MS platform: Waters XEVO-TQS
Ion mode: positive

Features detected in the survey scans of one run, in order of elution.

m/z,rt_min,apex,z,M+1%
305.500,6.84,1.0e6,-,-
519.754,6.84,5.0e5,-,-
428.281,6.89,2.4e6,-,-
394.802,6.89,1.4e6,-,-
421.816,6.89,1.3e6,-,-
428.857,6.89,1.3e6,-,-
395.250,6.89,9.6e5,-,-
150.253,6.89,9.3e5,-,-
428.473,6.89,8.8e5,-,-
428.217,6.94,3.4e6,-,-
427.833,6.94,3.1e6,-,-
427.641,6.94,3.1e6,-,-
136.168,6.94,9.7e5,-,-
466.049,6.94,6.7e5,-,-
395.314,7.00,1.1e6,-,-
667.232,7.00,8.5e5,-,-
422.200,7.00,8.0e5,-,-
797.167,7.00,7.8e5,-,-
509.257,7.00,7.7e5,-,-
429.113,7.05,1.0e6,-,-
427.577,7.10,2.6e6,-,-
421.752,7.10,9.8e5,-,-
178.870,7.10,9.5e5,-,-
797.359,7.10,8.4e5,-,-
361.514,7.10,7.2e5,-,-
427.769,7.16,3.5e6,-,-
519.882,7.16,8.9e5,-,-
564.370,7.16,8.8e5,-,-
428.345,7.21,2.3e6,-,-
179.190,7.21,1.3e6,-,-
529.932,7.21,1.2e6,-,-
563.794,7.21,6.7e5,-,-
145.323,7.26,1.3e6,-,-
180.727,7.26,1.2e6,-,-
304.668,7.26,1.2e6,-,-
145.195,7.26,1.0e6,-,-
509.001,7.26,1.0e6,-,-
136.232,7.26,1.0e6,-,-
450.045,7.26,1.0e6,-,-
140.201,7.26,8.9e5,-,-
139.689,7.26,7.7e5,-,-
429.049,7.26,7.5e5,-,-
492.806,7.26,6.9e5,-,-
530.124,7.26,6.6e5,-,-
165.170,7.31,2.8e6,-,-
124.003,7.31,2.4e6,-,-
508.424,7.31,1.5e6,-,-
179.254,7.31,1.5e6,-,-
508.360,7.31,1.4e6,-,-
149.740,7.31,1.3e6,-,-
123.619,7.31,1.3e6,-,-
305.436,7.31,1.2e6,-,-
181.111,7.31,1.1e6,-,-
336.996,7.31,9.7e5,-,-
508.040,7.37,3.1e6,-,-
165.106,7.37,2.4e6,-,-
279.061,7.37,1.5e6,-,-
304.988,7.37,1.4e6,-,-
428.537,7.37,1.1e6,-,-
530.060,7.37,1.1e6,-,-
163.889,7.37,8.1e5,-,-
165.938,7.37,7.6e5,-,-
150.381,7.37,6.8e5,-,-
123.683,7.42,3.2e6,-,-
164.914,7.42,2.3e6,-,-
164.850,7.42,2.3e6,-,-
124.131,7.42,2.2e6,-,-
123.939,7.42,1.9e6,-,-
183.096,7.42,1.5e6,-,-
507.272,7.42,1.4e6,-,-
140.137,7.42,1.2e6,-,-
529.740,7.42,1.1e6,-,-
564.114,7.42,1.1e6,-,-
178.934,7.42,1.1e6,-,-
178.614,7.42,7.6e5,-,-
555.856,7.42,6.9e5,-,-
165.682,7.42,6.6e5,-,-
164.786,7.47,2.1e6,-,-
165.234,7.47,1.4e6,-,-
139.945,7.47,1.4e6,-,-
361.258,7.47,1.3e6,-,-
395.250,7.47,1.3e6,-,-
422.136,7.47,1.2e6,-,-
183.352,7.47,1.2e6,-,-
144.747,7.47,1.2e6,-,-
144.939,7.47,1.2e6,-,-
139.753,7.47,1.1e6,-,-
529.548,7.47,1.1e6,-,-
150.189,7.47,1.0e6,-,-
163.761,7.47,9.2e5,-,-
421.880,7.47,8.5e5,-,-
164.722,7.52,1.9e6,-,-
278.805,7.52,8.5e5,-,-
507.400,7.58,2.2e6,-,-
507.528,7.58,2.2e6,-,-
162.097,7.58,1.4e6,-,-
428.921,7.58,9.1e5,-,-
140.073,7.58,8.5e5,-,-
144.683,7.58,7.9e5,-,-
164.658,7.63,2.0e6,-,-
394.994,7.63,1.4e6,-,-
529.676,7.63,1.3e6,-,-
529.996,7.63,1.3e6,-,-
118.497,7.63,1.2e6,-,-
150.125,7.63,1.1e6,-,-
520.587,7.63,1.1e6,-,-
520.459,7.63,6.8e5,-,-
520.138,7.68,2.2e6,-,-
178.806,7.68,1.6e6,-,-
508.488,7.68,1.5e6,-,-
509.065,7.68,1.2e6,-,-
529.804,7.68,1.1e6,-,-
141.930,7.68,1.1e6,-,-
178.742,7.68,1.1e6,-,-
508.808,7.68,9.9e5,-,-
180.855,7.68,7.7e5,-,-
612.249,7.68,6.6e5,-,-
164.017,7.68,5.2e5,-,-
508.104,7.74,2.6e6,-,-
507.464,7.74,2.3e6,-,-
165.362,7.74,1.4e6,-,-
529.420,7.74,1.3e6,-,-
361.002,7.74,1.1e6,-,-
181.175,7.74,1.0e6,-,-
394.738,7.74,9.6e5,-,-
508.616,7.74,9.2e5,-,-
361.194,7.74,8.4e5,-,-
466.049,7.74,7.8e5,-,-
279.253,7.74,6.7e5,-,-
164.593,7.79,1.5e6,-,-
360.938,7.79,8.9e5,-,-
124.387,7.79,6.9e5,-,-
564.434,7.79,5.3e5,-,-
394.930,7.84,9.6e5,-,-
395.314,7.84,8.8e5,-,-
164.209,7.84,6.5e5,-,-
563.730,7.84,5.2e5,-,-
507.784,7.89,2.8e6,-,-
165.042,7.89,2.4e6,-,-
508.873,7.89,9.0e5,-,-
180.599,7.89,7.6e5,-,-
507.656,8.00,4.3e6,-,-
304.796,8.00,8.8e5,-,-
139.561,8.00,7.5e5,-,-
545.487,8.00,6.2e5,-,-
529.868,8.05,1.0e6,-,-
529.292,8.05,6.9e5,-,-
530.124,8.10,1.2e6,-,-
395.186,8.10,9.0e5,-,-
509.385,8.10,7.3e5,-,-
334.307,8.10,5.7e5,-,-
145.003,8.16,8.9e5,-,-
422.008,8.21,8.9e5,-,-
360.810,8.26,1.1e6,-,-
508.296,8.32,2.0e6,-,-
508.744,8.37,2.0e6,-,-
163.697,8.37,1.1e6,-,-
123.875,8.42,2.1e6,-,-
165.170,8.42,2.1e6,-,-
162.161,8.47,2.7e6,-,-
124.195,8.47,2.4e6,-,-
124.323,8.47,2.2e6,-,-
123.747,8.47,2.2e6,-,-
124.259,8.47,2.0e6,-,-
161.713,8.47,1.9e6,-,-
165.298,8.47,1.9e6,-,-
150.189,8.47,1.9e6,-,-
150.253,8.47,1.8e6,-,-
164.658,8.47,1.2e6,-,-
164.209,8.47,1.1e6,-,-
124.387,8.47,1.1e6,-,-
123.555,8.47,1.0e6,-,-
165.810,8.47,8.9e5,-,-
139.113,8.53,5.4e6,-,-
297.882,8.53,3.2e6,-,-
257.103,8.53,3.1e6,-,-
256.014,8.53,3.0e6,-,-
297.626,8.53,2.7e6,-,-
199.037,8.53,2.6e6,-,-
199.677,8.53,2.6e6,-,-
124.131,8.53,2.5e6,-,-
142.122,8.53,2.4e6,-,-
158.383,8.53,2.3e6,-,-
140.905,8.53,2.3e6,-,-
141.289,8.53,2.2e6,-,-
123.939,8.53,2.2e6,-,-
123.811,8.53,2.1e6,-,-
255.694,8.53,2.1e6,-,-
141.225,8.53,2.1e6,-,-
200.317,8.53,2.0e6,-,-
140.585,8.53,1.9e6,-,-
181.495,8.53,1.9e6,-,-
256.718,8.53,1.8e6,-,-
255.630,8.53,1.8e6,-,-
141.994,8.53,1.8e6,-,-
149.932,8.53,1.7e6,-,-
255.566,8.53,1.7e6,-,-
123.683,8.53,1.6e6,-,-
199.613,8.53,1.6e6,-,-
149.804,8.53,1.6e6,-,-
